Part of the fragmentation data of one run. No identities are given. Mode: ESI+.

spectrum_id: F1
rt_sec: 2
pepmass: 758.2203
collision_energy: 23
mass: [149.045, 221.084, 239.095, 281.051, 299.062, 355.070, 359.029, 415.037, 429.088, 503.106]
y: [17, 28, 23, 42, 100, 47, 40, 35, 62, 68]

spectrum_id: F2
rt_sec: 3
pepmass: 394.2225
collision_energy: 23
mass: [66.954, 88.978, 98.093, 228.967, 387.012]
y: [59, 80, 55, 100, 59]

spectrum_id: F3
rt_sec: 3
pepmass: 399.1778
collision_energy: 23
mass: [69.960, 88.985, 228.963, 399.178]
y: [2, 2, 2, 100]

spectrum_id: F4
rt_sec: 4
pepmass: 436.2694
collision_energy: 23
mass: [71.101, 108.004, 149.193, 196.086, 202.089, 228.972, 379.679]
y: [53, 54, 56, 56, 100, 52, 62]

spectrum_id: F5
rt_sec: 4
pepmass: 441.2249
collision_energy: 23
mass: [106.965, 228.957, 228.971, 383.007, 441.224]
y: [3, 6, 6, 4, 100]

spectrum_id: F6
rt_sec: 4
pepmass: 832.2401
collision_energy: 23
mass: [122.902, 133.070, 217.919, 228.965, 281.050, 299.062, 355.071, 415.037, 429.088, 618.401]
y: [10, 11, 10, 15, 16, 38, 100, 13, 13, 9]

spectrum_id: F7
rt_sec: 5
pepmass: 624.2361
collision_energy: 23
mass: [75.071, 88.978, 164.149, 166.168, 202.089, 228.967, 268.057, 299.790, 465.185, 482.935]
y: [36, 39, 32, 35, 74, 100, 42, 39, 38, 33]

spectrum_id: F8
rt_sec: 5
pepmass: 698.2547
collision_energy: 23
mass: [196.217, 199.817, 202.089, 223.822, 228.968, 519.946]
y: [53, 48, 100, 59, 80, 48]

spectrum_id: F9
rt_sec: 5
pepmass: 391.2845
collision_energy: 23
mass: [88.978, 140.963, 265.849, 279.154]
y: [100, 70, 62, 69]

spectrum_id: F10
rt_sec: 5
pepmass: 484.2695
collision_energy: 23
mass: [57.050, 132.153, 177.209, 228.962, 354.851, 375.228, 398.066, 484.276]
y: [29, 31, 31, 36, 31, 37, 30, 100]

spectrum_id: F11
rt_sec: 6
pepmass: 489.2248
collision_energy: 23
mass: [96.942, 225.740, 228.965, 277.250, 419.221, 489.225]
y: [6, 5, 10, 5, 6, 100]

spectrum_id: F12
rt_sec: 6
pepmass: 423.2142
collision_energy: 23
mass: [74.983, 99.013, 115.140, 154.887, 191.904, 228.965, 380.900, 384.291, 423.214]
y: [5, 6, 5, 7, 5, 7, 6, 6, 100]

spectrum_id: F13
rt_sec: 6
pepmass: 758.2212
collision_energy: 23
mass: [202.089, 228.970, 281.051, 299.062, 300.062, 301.060, 430.091, 506.106, 579.993, 722.814]
y: [80, 52, 64, 96, 100, 78, 48, 71, 50, 48]

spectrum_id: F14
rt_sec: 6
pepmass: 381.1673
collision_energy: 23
mass: [66.018, 67.042, 77.987, 80.044, 167.042, 203.086, 208.066, 228.967, 381.167]
y: [5, 7, 5, 7, 7, 26, 6, 9, 100]

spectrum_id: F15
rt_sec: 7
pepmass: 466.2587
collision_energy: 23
mass: [126.896, 132.982, 202.089, 211.956, 400.066]
y: [55, 64, 100, 61, 60]

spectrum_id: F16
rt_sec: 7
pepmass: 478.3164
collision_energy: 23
mass: [143.997, 165.919, 213.088, 332.125]
y: [92, 89, 100, 100]

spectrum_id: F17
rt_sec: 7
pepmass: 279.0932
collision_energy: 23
mass: [57.915, 116.015, 156.206, 179.147, 202.820, 279.093]
y: [6, 5, 5, 5, 5, 100]

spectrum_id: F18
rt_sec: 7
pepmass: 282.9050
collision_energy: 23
mass: [54.356, 73.448, 79.535, 104.723, 162.218, 178.224, 206.599]
y: [100, 88, 93, 85, 96, 95, 97]

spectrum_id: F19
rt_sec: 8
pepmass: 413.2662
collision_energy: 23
mass: [124.960, 134.901, 228.963, 413.266]
y: [12, 15, 15, 100]

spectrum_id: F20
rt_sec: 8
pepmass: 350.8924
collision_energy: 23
mass: [50.186, 59.364, 72.440, 96.766, 147.477, 155.469, 251.604, 282.906, 339.388, 341.533]
y: [79, 63, 62, 73, 62, 71, 65, 100, 68, 66]

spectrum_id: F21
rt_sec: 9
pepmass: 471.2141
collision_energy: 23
mass: [50.969, 96.975, 149.877, 170.149, 184.191, 202.066, 202.089, 228.963, 471.214]
y: [19, 16, 18, 16, 16, 34, 29, 27, 100]

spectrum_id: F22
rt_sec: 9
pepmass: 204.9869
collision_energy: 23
mass: [46.008, 51.998, 88.978, 122.035, 122.881, 202.089, 204.987]
y: [10, 12, 32, 11, 12, 24, 100]

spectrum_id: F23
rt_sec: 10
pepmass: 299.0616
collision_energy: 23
mass: [165.216, 202.066, 225.126, 247.786, 269.165, 299.064]
y: [46, 100, 52, 42, 54, 44]

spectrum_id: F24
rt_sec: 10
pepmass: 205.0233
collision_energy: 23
mass: [88.978, 119.130, 153.174, 205.023]
y: [16, 8, 8, 100]

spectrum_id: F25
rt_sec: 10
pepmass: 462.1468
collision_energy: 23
mass: [88.978, 175.982, 217.943, 228.969, 278.269, 355.954]
y: [80, 82, 59, 100, 58, 56]

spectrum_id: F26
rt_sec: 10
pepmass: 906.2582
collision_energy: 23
mass: [96.921, 202.089, 214.897, 228.967, 345.194, 355.069, 429.088, 441.381, 470.979]
y: [30, 65, 31, 49, 33, 73, 100, 34, 32]

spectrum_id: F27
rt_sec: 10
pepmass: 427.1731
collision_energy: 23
mass: [74.887, 88.978, 140.943, 202.066, 228.967, 333.387, 354.132, 356.317, 427.172]
y: [21, 25, 20, 45, 52, 19, 21, 18, 100]

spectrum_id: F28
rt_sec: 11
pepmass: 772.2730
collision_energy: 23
mass: [86.978, 143.862, 197.765, 228.966, 245.087, 351.691, 376.849, 380.227, 493.682, 688.771]
y: [15, 14, 15, 100, 16, 14, 14, 13, 13, 15]

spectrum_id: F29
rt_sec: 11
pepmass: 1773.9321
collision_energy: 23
mass: [186.199, 202.089, 210.747, 228.969, 253.826, 267.804, 322.598, 720.463, 847.041, 1255.423]
y: [60, 100, 60, 57, 72, 56, 59, 58, 66, 61]

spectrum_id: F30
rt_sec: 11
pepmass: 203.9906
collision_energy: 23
mass: [51.945, 65.096, 70.943, 203.991]
y: [15, 14, 14, 100]

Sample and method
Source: Homo sapiens
Instrument: Thermo Orbitrap Exploris 240
Study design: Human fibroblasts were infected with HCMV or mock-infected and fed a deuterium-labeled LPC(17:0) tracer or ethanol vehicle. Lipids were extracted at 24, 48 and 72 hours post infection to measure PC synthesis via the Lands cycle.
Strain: HFF-hTERT fibroblasts
Time: 48 hours post infection
Material: cultured fibroblast cells
Treatment: mock infection
Run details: infection status: Uninfected
Project: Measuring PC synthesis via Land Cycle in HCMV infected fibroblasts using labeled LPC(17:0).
